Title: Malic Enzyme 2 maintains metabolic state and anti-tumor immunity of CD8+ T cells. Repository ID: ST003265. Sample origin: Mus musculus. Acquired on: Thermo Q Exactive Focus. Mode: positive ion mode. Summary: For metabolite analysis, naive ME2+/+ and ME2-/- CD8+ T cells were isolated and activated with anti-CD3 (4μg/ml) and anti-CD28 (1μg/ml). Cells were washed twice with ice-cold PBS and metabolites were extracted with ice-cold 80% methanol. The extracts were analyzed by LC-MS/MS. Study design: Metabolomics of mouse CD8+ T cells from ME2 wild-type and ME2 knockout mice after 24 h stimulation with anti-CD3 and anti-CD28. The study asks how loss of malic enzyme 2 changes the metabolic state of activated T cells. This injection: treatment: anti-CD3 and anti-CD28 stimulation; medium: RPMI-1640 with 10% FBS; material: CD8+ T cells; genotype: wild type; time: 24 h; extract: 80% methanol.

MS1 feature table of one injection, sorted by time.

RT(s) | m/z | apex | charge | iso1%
490 | 735.993 | 1.4e5 | - | -
491 | 139.050 | 2.4e5 | - | -
491 | 90.526 | 2.0e5 | - | -
491 | 121.040 | 1.6e5 | - | -
492 | 130.159 | 3.1e5 | - | -
492 | 583.324 | 2.4e5 | - | -
492 | 601.335 | 1.8e5 | - | -
492 | 137.046 | 1.7e5 | - | -
492 | 99.531 | 1.1e5 | - | -
493 | 145.986 | 1.2e5 | - | -
494 | 540.330 | 1.6e5 | 2 | 66
495 | 268.104 | 2.3e5 | - | -
496 | 716.027 | 4.6e5 | - | -
497 | 144.982 | 1.8e6 | - | -
497 | 584.356 | 2.4e5 | 2 | 65
498 | 562.343 | 2.1e5 | 2 | 50
499 | 198.010 | 2.6e5 | - | -
500 | 170.958 | 3.2e5 | - | -
500 | 606.370 | 2.6e5 | 2 | 70
501 | 114.066 | 2.0e6 | - | -
501 | 628.383 | 3.0e5 | 2 | 64
501 | 176.992 | 1.8e5 | - | -
501 | 217.107 | 1.1e5 | - | -
502 | 650.396 | 3.6e5 | 2 | 79
502 | 134.981 | 1.1e5 | - | -
503 | 156.984 | 2.2e6 | 1 | 5
503 | 115.957 | 9.4e5 | - | -
503 | 146.980 | 8.9e5 | - | -
503 | 174.995 | 5.1e5 | - | -
503 | 168.961 | 4.4e5 | - | -
503 | 672.409 | 3.8e5 | 2 | 71
503 | 117.954 | 3.2e5 | - | -
503 | 132.984 | 2.9e5 | - | -
503 | 121.966 | 2.7e5 | - | -
503 | 120.982 | 1.2e5 | - | -
504 | 133.968 | 2.3e5 | - | -
505 | 694.422 | 3.5e5 | 2 | 69
506 | 716.436 | 3.3e5 | 2 | 60
506 | 738.449 | 2.5e5 | 2 | 77
506 | 454.110 | 2.3e5 | 1 | 23
506 | 159.051 | 1.9e5 | - | -
506 | 760.462 | 1.4e5 | 2 | 95
507 | 74.096 | 1.7e6 | 1 | 6
507 | 173.916 | 3.9e5 | - | -
507 | 175.913 | 2.5e5 | - | -
507 | 190.848 | 1.9e5 | - | -
507 | 512.986 | 1.6e5 | 3 | 84
507 | 131.118 | 1.5e5 | - | -
507 | 498.310 | 1.1e5 | 3 | 81
508 | 80.948 | 1.1e6 | - | -
508 | 353.117 | 7.9e5 | - | -
508 | 82.945 | 3.8e5 | - | -
508 | 96.922 | 2.7e5 | - | -
508 | 308.763 | 2.3e5 | - | -
508 | 192.845 | 2.3e5 | - | -
508 | 101.071 | 2.2e5 | - | -
508 | 250.804 | 2.1e5 | - | -
508 | 256.821 | 1.7e5 | - | -
508 | 248.807 | 1.7e5 | - | -
508 | 366.722 | 1.5e5 | - | -
508 | 254.824 | 1.5e5 | - | -
508 | 198.862 | 1.5e5 | - | -
508 | 542.337 | 1.4e5 | - | -
508 | 527.661 | 1.4e5 | 3 | 87
508 | 310.760 | 1.3e5 | - | -
508 | 196.865 | 1.3e5 | - | -
508 | 138.907 | 1.3e5 | - | -
508 | 306.766 | 1.2e5 | - | -
508 | 424.680 | 1.2e5 | - | -
508 | 136.062 | 1.2e5 | - | -
509 | 118.123 | 3.8e5 | 1 | 8
509 | 161.024 | 2.8e5 | - | -
509 | 170.129 | 2.2e5 | 1 | 14
510 | 528.181 | 8.6e5 | 1 | 29
510 | 203.015 | 2.8e5 | - | -
510 | 309.127 | 2.5e5 | 1 | 16
510 | 550.163 | 2.0e5 | 1 | 28
510 | 136.048 | 1.7e5 | - | -
510 | 172.119 | 1.6e5 | - | -
511 | 354.120 | 1.4e5 | - | -
514 | 72.081 | 8.3e5 | - | -
517 | 86.071 | 1.3e5 | - | -
525 | 181.033 | 4.4e5 | - | -
525 | 178.134 | 2.2e5 | 1 | 9
526 | 179.035 | 1.1e6 | - | -
528 | 188.176 | 1.4e6 | - | -
528 | 98.975 | 1.1e6 | - | -
528 | 72.081 | 9.0e5 | - | -
528 | 104.107 | 8.8e5 | 1 | 6
530 | 140.001 | 1.9e5 | - | -
532 | 104.107 | 9.1e5 | - | -
532 | 396.395 | 1.4e5 | - | -
533 | 111.092 | 2.3e5 | - | -
538 | 456.126 | 1.5e6 | 1 | 20
538 | 171.149 | 7.5e5 | - | -
538 | 478.108 | 2.0e5 | 1 | 20
538 | 576.088 | 1.4e5 | - | -
539 | 300.278 | 1.6e6 | 2 | 36
539 | 599.549 | 4.5e5 | 1 | 38
539 | 554.106 | 4.2e5 | 1 | 23
539 | 373.089 | 1.3e5 | - | -
540 | 128.954 | 9.3e5 | - | -
540 | 150.113 | 2.5e5 | - | -
540 | 172.094 | 1.6e5 | - | -
541 | 220.971 | 1.5e5 | - | -
541 | 204.940 | 1.1e5 | - | -
542 | 144.928 | 2.8e5 | - | -
543 | 162.009 | 2.2e5 | - | -
544 | 129.102 | 8.8e5 | - | -
544 | 175.163 | 3.3e5 | - | -
548 | 444.380 | 3.9e5 | - | -
548 | 302.196 | 1.5e5 | - | -
548 | 103.123 | 1.2e5 | - | -
550 | 118.086 | 1.5e6 | - | -
550 | 131.118 | 1.7e5 | - | -
551 | 166.963 | 1.5e5 | - | -
553 | 388.317 | 2.3e5 | - | -
553 | 117.139 | 2.0e5 | - | -
555 | 167.013 | 3.3e5 | - | -
555 | 90.091 | 2.2e5 | - | -
555 | 115.123 | 1.4e5 | - | -
556 | 335.106 | 1.8e6 | 1 | 17
556 | 88.076 | 1.0e6 | - | -
556 | 171.149 | 1.0e6 | - | -
556 | 89.107 | 7.7e5 | - | -
556 | 246.170 | 6.6e5 | 1 | 13
556 | 146.165 | 5.4e5 | - | -
556 | 125.986 | 5.0e5 | - | -
556 | 143.997 | 1.3e5 | - | -
557 | 250.981 | 1.6e5 | - | -
557 | 156.985 | 1.4e5 | - | -
558 | 431.384 | 1.7e5 | - | -
559 | 280.992 | 2.3e5 | - | -
559 | 301.141 | 2.1e5 | - | -
559 | 323.003 | 2.0e5 | - | -
559 | 353.013 | 1.5e5 | - | -
559 | 247.016 | 1.3e5 | - | -
560 | 135.003 | 7.4e5 | - | -
560 | 252.015 | 1.6e5 | - | -
561 | 156.150 | 3.3e5 | - | -
561 | 229.000 | 2.3e5 | - | -
561 | 210.989 | 2.2e5 | - | -
561 | 195.011 | 1.7e5 | - | -
561 | 189.007 | 1.6e5 | - | -
562 | 309.127 | 8.0e5 | 1 | 18
562 | 242.100 | 7.4e5 | 1 | 11
562 | 375.098 | 4.4e5 | 1 | 16
562 | 397.080 | 1.5e5 | - | -
562 | 164.092 | 1.5e5 | - | -
562 | 146.081 | 1.3e5 | - | -
562 | 160.043 | 1.3e5 | - | -
562 | 90.055 | 1.2e5 | - | -
562 | 375.322 | 1.1e5 | - | -
562 | 220.118 | 1.9e6 | 1 | 10
562 | 159.169 | 1.3e5 | - | -
563 | 98.975 | 1.9e6 | - | -
563 | 142.035 | 1.2e6 | - | -
563 | 292.992 | 2.1e5 | - | -
563 | 184.003 | 1.3e5 | - | -
564 | 532.124 | 2.7e5 | - | -
566 | 264.082 | 1.6e5 | - | -
567 | 166.052 | 3.9e5 | - | -
567 | 184.045 | 3.8e5 | 1 | 22
567 | 112.978 | 3.6e5 | - | -
567 | 187.945 | 2.9e5 | - | -
567 | 185.021 | 2.3e5 | - | -
567 | 274.975 | 1.8e5 | - | -
567 | 162.005 | 1.4e5 | - | -
567 | 134.997 | 1.3e5 | - | -
567 | 196.918 | 1.2e5 | - | -
567 | 316.002 | 1.1e5 | - | -
568 | 200.023 | 2.0e6 | 1 | 7
568 | 180.978 | 1.8e6 | - | -
568 | 142.035 | 1.5e6 | 1 | 5
568 | 116.986 | 6.4e5 | - | -
568 | 198.989 | 6.2e5 | - | -
568 | 124.024 | 5.9e5 | 1 | 15
568 | 199.039 | 4.9e5 | 1 | 8
568 | 222.005 | 4.6e5 | - | -
568 | 154.005 | 3.9e5 | - | -
568 | 143.995 | 3.6e5 | - | -
568 | 218.034 | 3.4e5 | - | -
568 | 177.007 | 3.4e5 | - | -
568 | 158.996 | 2.9e5 | - | -
568 | 338.968 | 2.8e5 | - | -
568 | 198.044 | 1.9e5 | - | -
568 | 248.966 | 1.9e5 | - | -
568 | 241.050 | 1.8e5 | - | -
568 | 183.061 | 1.7e5 | - | -
568 | 202.056 | 1.6e5 | - | -
568 | 282.014 | 1.4e5 | - | -
569 | 262.981 | 1.2e6 | 1 | 6
569 | 297.991 | 4.3e5 | 1 | 9
569 | 220.971 | 2.6e5 | - | -
569 | 90.977 | 2.6e5 | - | -
569 | 138.968 | 2.4e5 | - | -
569 | 247.004 | 2.3e5 | - | -
569 | 344.985 | 1.8e5 | - | -
569 | 256.965 | 1.3e5 | - | -
569 | 204.940 | 1.2e5 | - | -
